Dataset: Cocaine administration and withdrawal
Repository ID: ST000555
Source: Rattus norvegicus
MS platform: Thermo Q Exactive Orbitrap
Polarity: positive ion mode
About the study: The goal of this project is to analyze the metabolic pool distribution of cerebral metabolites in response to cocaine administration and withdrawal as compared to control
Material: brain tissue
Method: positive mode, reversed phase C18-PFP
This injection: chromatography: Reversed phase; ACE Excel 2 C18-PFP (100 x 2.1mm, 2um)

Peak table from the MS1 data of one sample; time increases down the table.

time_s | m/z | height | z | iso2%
86 | 208.1 | 5.2e4 | - | -
86 | 364.0 | 4.2e4 | - | -
86 | 359.9 | 7.0e4 | - | -
86 | 96.1 | 5.6e4 | - | -
86 | 289.0 | 4.0e4 | - | -
86 | 340.2 | 3.7e4 | 1 | -
86 | 343.1 | 3.5e4 | - | -
86 | 152.1 | 1.4e5 | - | -
86 | 135.1 | 1.4e5 | - | -
86 | 175.2 | 1.2e5 | - | -
86 | 161.3 | 4.6e4 | - | -
86 | 339.3 | 4.5e4 | - | -
86 | 348.0 | 4.0e4 | - | -
86 | 190.1 | 3.5e4 | - | -
86 | 117.2 | 3.1e4 | - | -
87 | 211.0 | 8.2e4 | - | -
87 | 210.0 | 3.7e4 | - | -
87 | 219.2 | 3.5e4 | - | -
87 | 420.1 | 3.2e4 | - | -
87 | 176.2 | 4.6e4 | - | -
87 | 336.6 | 3.1e4 | - | -
87 | 503.2 | 1.3e5 | 1 | -
87 | 406.8 | 1.2e5 | - | -
87 | 341.8 | 5.7e4 | - | -
87 | 671.1 | 5.1e4 | - | -
87 | 423.3 | 4.6e4 | - | -
87 | 204.2 | 4.0e4 | - | -
87 | 448.9 | 3.1e4 | - | -
88 | 446.1 | 4.7e4 | 1 | -
88 | 341.5 | 3.3e4 | - | -
88 | 699.9 | 7.9e4 | 1 | 25
88 | 237.1 | 5.4e4 | - | -
89 | 191.9 | 1.3e5 | 1 | -
89 | 293.7 | 3.8e4 | - | -
89 | 334.1 | 3.2e4 | - | -
89 | 414.3 | 3.6e4 | - | -
89 | 390.0 | 3.4e4 | - | -
90 | 288.3 | 5.8e4 | 1 | -
90 | 593.0 | 4.5e4 | 1 | -
90 | 414.8 | 4.2e4 | - | -
